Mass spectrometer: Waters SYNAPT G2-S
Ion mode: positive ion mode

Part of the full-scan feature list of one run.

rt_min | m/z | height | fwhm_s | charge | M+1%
6.29 | 873.224 | 8.3e2 | 27 | - | -
6.29 | 1056.245 | 7.2e2 | 8 | - | -
6.29 | 909.216 | 6.2e2 | 9 | - | -
6.29 | 947.248 | 4.9e2 | 5 | - | -
6.29 | 875.225 | 5.9e2 | 5 | - | -
6.29 | 337.087 | 5.7e2 | 2 | - | -
6.29 | 799.215 | 4.7e2 | 2 | - | -
6.29 | 132.015 | 4.2e2 | 9 | - | -
6.30 | 1130.264 | 4.2e2 | 7 | - | -
6.30 | 906.207 | 7.8e2 | 2 | 1 | 56
6.30 | 1022.256 | 5.8e2 | 4 | - | -
6.30 | 214.248 | 5.6e2 | 7 | - | -
6.30 | 161.047 | 4.6e2 | 4 | - | -
6.31 | 948.250 | 5.4e2 | 5 | - | -
6.31 | 800.210 | 4.4e2 | 9 | - | -
6.32 | 983.227 | 5.0e2 | 8 | - | -
6.32 | 907.224 | 7.5e2 | 3 | - | -
6.32 | 136.010 | 4.9e2 | 1 | - | -
6.33 | 833.190 | 6.9e2 | 2 | - | -
6.33 | 1021.266 | 6.2e2 | 3 | - | -
6.33 | 1057.246 | 4.4e2 | 5 | 1 | 67
6.34 | 240.261 | 5.5e2 | 13 | - | -
6.34 | 688.168 | 4.1e2 | 7 | - | -
6.34 | 252.108 | 4.4e2 | 3 | - | -
6.34 | 1056.257 | 4.2e2 | 5 | - | -
6.34 | 334.326 | 8.1e2 | 23 | - | -
6.34 | 163.040 | 5.2e2 | 5 | - | -
6.34 | 297.140 | 5.1e2 | 8 | - | -
6.34 | 799.210 | 5.1e2 | 7 | - | -
6.34 | 62.991 | 4.3e2 | 4 | - | -
6.34 | 835.209 | 3.9e2 | 3 | - | -
6.34 | 801.212 | 3.9e2 | 5 | - | -
6.36 | 281.143 | 6.0e2 | 5 | - | -
6.36 | 874.214 | 4.0e2 | 4 | - | -
6.38 | 537.143 | 5.7e2 | 7 | - | -
6.40 | 948.243 | 6.7e2 | 4 | 1 | 82
6.41 | 1024.256 | 5.5e2 | 9 | - | -
6.43 | 113.106 | 6.5e2 | 16 | - | -
6.43 | 284.322 | 6.0e2 | 11 | - | -
6.44 | 252.032 | 4.1e2 | 7 | - | -
6.44 | 216.212 | 3.8e2 | 6 | - | -
6.44 | 981.241 | 4.6e2 | 3 | - | -
6.44 | 427.066 | 4.3e2 | 2 | - | -
6.44 | 799.216 | 4.3e2 | 4 | - | -
6.45 | 161.047 | 4.1e2 | 6 | - | -
6.46 | 253.025 | 4.9e2 | 6 | - | -
6.46 | 836.196 | 3.8e2 | 4 | - | -
6.47 | 836.190 | 4.0e2 | 5 | - | -
6.47 | 1055.247 | 4.9e2 | 2 | - | -
6.47 | 875.231 | 4.5e2 | 3 | 1 | 63
6.48 | 237.056 | 6.6e2 | 2 | - | -
6.48 | 948.230 | 4.4e2 | 2 | - | -
6.48 | 279.125 | 4.1e2 | 3 | - | -
6.49 | 536.142 | 6.4e2 | 10 | - | -
6.49 | 799.205 | 3.9e2 | 4 | - | -
6.49 | 214.247 | 5.0e2 | 12 | - | -
6.49 | 237.048 | 4.0e2 | 4 | - | -
6.49 | 1129.259 | 3.7e2 | 3 | - | -
6.49 | 297.138 | 6.1e2 | 3 | - | -
6.49 | 417.047 | 4.3e2 | 7 | - | -
6.52 | 875.220 | 5.2e2 | 13 | - | -
6.52 | 874.234 | 4.4e2 | 5 | - | -
6.52 | 147.158 | 3.8e2 | 3 | - | -
6.52 | 265.194 | 4.4e2 | 14 | - | -
6.53 | 237.052 | 6.6e2 | 3 | - | -
6.53 | 835.207 | 5.2e2 | 2 | - | -
6.53 | 350.103 | 3.9e2 | 4 | - | -
6.53 | 1097.270 | 3.9e2 | 8 | - | -
6.54 | 459.456 | 4.3e2 | 10 | - | -
6.54 | 875.215 | 3.7e2 | 7 | - | -
6.54 | 486.483 | 7.6e2 | 2 | - | -
6.55 | 947.250 | 4.9e2 | 2 | - | -
6.55 | 337.081 | 3.9e2 | 3 | - | -
6.55 | 1055.248 | 5.3e2 | 8 | - | -
6.58 | 906.228 | 6.6e2 | 5 | - | -
6.58 | 253.027 | 4.1e2 | 4 | - | -
6.58 | 487.488 | 3.8e2 | 5 | - | -
6.58 | 163.038 | 6.9e2 | 18 | - | -
6.58 | 205.083 | 4.3e2 | 11 | - | -
6.58 | 471.074 | 4.3e2 | 8 | - | -
6.58 | 1056.247 | 6.1e2 | 5 | - | -
6.58 | 909.214 | 5.8e2 | 3 | - | -
6.58 | 873.232 | 4.6e2 | 4 | - | -
6.58 | 364.177 | 4.0e2 | 6 | - | -
6.58 | 322.169 | 3.7e2 | 5 | - | -
6.58 | 329.000 | 3.7e2 | 3 | - | -
6.61 | 337.086 | 7.5e2 | 7 | - | -
6.61 | 281.145 | 5.3e2 | 7 | - | -
6.61 | 87.091 | 5.3e2 | 3 | - | -
6.61 | 515.515 | 4.8e2 | 9 | - | -
6.61 | 195.154 | 3.8e2 | 5 | - | -
6.63 | 799.206 | 4.2e2 | 2 | - | -
6.65 | 1054.244 | 4.5e2 | 7 | - | -
6.65 | 835.189 | 3.8e2 | 3 | - | -
6.65 | 949.240 | 6.6e2 | 3 | 1 | 55
6.65 | 295.123 | 4.2e2 | 4 | - | -
6.65 | 337.083 | 6.9e2 | 4 | - | -
6.65 | 455.099 | 4.8e2 | 6 | - | -
6.65 | 429.105 | 4.6e2 | 9 | - | -
6.65 | 150.024 | 3.7e2 | 7 | - | -
6.66 | 982.231 | 8.2e2 | 5 | - | -
6.66 | 101.004 | 5.6e2 | 4 | - | -
6.66 | 350.104 | 3.7e2 | 4 | - | -
6.68 | 137.005 | 3.9e2 | 3 | - | -
6.68 | 298.168 | 3.9e2 | 3 | - | -
6.69 | 875.222 | 4.6e2 | 6 | - | -
6.69 | 214.246 | 4.1e2 | 4 | - | -
6.69 | 305.292 | 8.2e2 | 15 | - | -
6.69 | 173.059 | 6.1e2 | 8 | - | -
6.70 | 486.482 | 6.5e2 | 8 | - | -
6.70 | 874.228 | 4.8e2 | 9 | 1 | 49
6.71 | 947.243 | 4.9e2 | 3 | - | -
6.71 | 237.058 | 4.5e2 | 5 | - | -
6.72 | 161.048 | 5.5e2 | 8 | - | -
6.74 | 237.051 | 8.3e2 | 9 | - | -
6.74 | 190.197 | 4.3e2 | 8 | - | -
6.75 | 983.221 | 4.0e2 | 3 | 1 | 86
6.75 | 537.142 | 3.8e2 | 5 | - | -
6.75 | 980.231 | 8.2e2 | 12 | - | -
6.75 | 1054.246 | 5.9e2 | 3 | 1 | 69
6.75 | 1021.252 | 4.6e2 | 10 | - | -
6.75 | 279.126 | 4.4e2 | 2 | - | -
6.75 | 417.049 | 6.7e2 | 1 | - | -
6.75 | 147.044 | 4.5e2 | 3 | - | -
6.75 | 455.100 | 4.0e2 | 2 | - | -
6.76 | 132.014 | 5.7e2 | 1 | - | -
6.76 | 515.516 | 4.7e2 | 13 | - | -
6.76 | 265.038 | 4.3e2 | 5 | - | -
6.76 | 281.146 | 3.7e2 | 2 | - | -
6.77 | 907.204 | 3.7e2 | 1 | - | -
6.77 | 163.038 | 8.0e2 | 7 | - | -
6.77 | 411.094 | 4.9e2 | 2 | - | -
6.77 | 1055.252 | 4.2e2 | 3 | - | -
6.77 | 459.455 | 4.1e2 | 11 | - | -
6.78 | 87.091 | 4.4e2 | 2 | - | -
6.78 | 252.109 | 3.8e2 | 6 | - | -
6.79 | 347.168 | 4.6e2 | 6 | - | -
6.79 | 1023.251 | 4.9e2 | 6 | - | -
6.79 | 252.027 | 4.3e2 | 4 | - | -
6.80 | 217.043 | 3.8e2 | 8 | - | -
6.80 | 251.066 | 4.8e2 | 3 | - | -
6.84 | 238.018 | 3.9e2 | 20 | - | -
6.85 | 1096.272 | 4.2e2 | 5 | - | -
6.85 | 1057.241 | 4.1e2 | 5 | - | -
6.85 | 154.131 | 3.7e2 | 6 | - | -
6.85 | 980.222 | 5.2e2 | 5 | - | -
6.85 | 417.050 | 4.2e2 | 5 | - | -
6.86 | 113.106 | 4.5e2 | 12 | - | -
6.87 | 219.008 | 4.8e2 | 17 | - | -
6.87 | 233.078 | 3.9e2 | 2 | - | -
6.87 | 136.012 | 4.6e2 | 6 | - | -
6.88 | 906.222 | 7.3e2 | 3 | - | -
6.88 | 265.194 | 4.8e2 | 10 | - | -
6.88 | 1054.249 | 4.5e2 | 4 | - | -
6.88 | 981.223 | 5.9e2 | 4 | - | -
6.88 | 367.222 | 3.8e2 | 3 | - | -
6.88 | 1055.233 | 3.7e2 | 6 | - | -
6.89 | 486.483 | 7.1e2 | 15 | - | -
6.89 | 873.221 | 6.3e2 | 5 | - | -
6.89 | 237.049 | 4.1e2 | 4 | - | -
6.92 | 761.191 | 4.0e2 | 4 | - | -
6.92 | 947.241 | 6.0e2 | 10 | - | -
6.93 | 686.178 | 5.2e2 | 3 | - | -
6.93 | 835.201 | 7.7e2 | 11 | - | -
6.93 | 612.153 | 5.8e2 | 16 | - | -
6.93 | 874.228 | 5.2e2 | 5 | - | -
6.93 | 948.242 | 5.8e2 | 2 | - | -
6.93 | 949.234 | 4.4e2 | 4 | - | -
6.94 | 250.073 | 6.2e2 | 2 | - | -
6.94 | 1097.270 | 3.8e2 | 2 | 1 | 61
6.94 | 799.208 | 3.7e2 | 5 | 1 | 70
6.94 | 131.049 | 3.7e2 | 2 | - | -
6.97 | 1021.257 | 4.5e2 | 11 | - | -
6.97 | 875.224 | 4.2e2 | 3 | - | -
6.98 | 147.157 | 4.7e2 | 1 | - | -
6.99 | 429.106 | 5.1e2 | 21 | - | -
6.99 | 980.226 | 8.1e2 | 10 | - | -
6.99 | 982.240 | 6.7e2 | 2 | - | -
6.99 | 947.241 | 6.4e2 | 3 | - | -
6.99 | 221.079 | 4.9e2 | 2 | - | -
6.99 | 337.091 | 4.1e2 | 1 | - | -
6.99 | 305.293 | 7.0e2 | 19 | - | -
6.99 | 1021.265 | 4.1e2 | 2 | - | -
6.99 | 212.181 | 3.7e2 | 2 | - | -
7.00 | 262.053 | 8.0e2 | 14 | - | -
7.00 | 237.054 | 7.9e2 | 1 | - | -
7.00 | 313.027 | 4.6e2 | 2 | - | -
7.00 | 762.181 | 4.0e2 | 4 | 1 | 52
7.00 | 835.199 | 7.0e2 | 2 | - | -
7.00 | 983.227 | 4.3e2 | 1 | - | -
7.00 | 1054.242 | 4.3e2 | 1 | - | -
7.00 | 136.010 | 4.2e2 | 6 | - | -
7.01 | 219.008 | 5.2e2 | 2 | - | -
7.01 | 455.098 | 4.0e2 | 3 | - | -
7.01 | 253.024 | 3.9e2 | 7 | - | -
7.01 | 1024.252 | 3.8e2 | 4 | - | -
7.02 | 161.048 | 5.5e2 | 7 | - | -
7.02 | 1022.255 | 4.6e2 | 14 | - | -
7.02 | 250.070 | 7.9e2 | 1 | - | -
7.02 | 909.224 | 5.2e2 | 4 | - | -
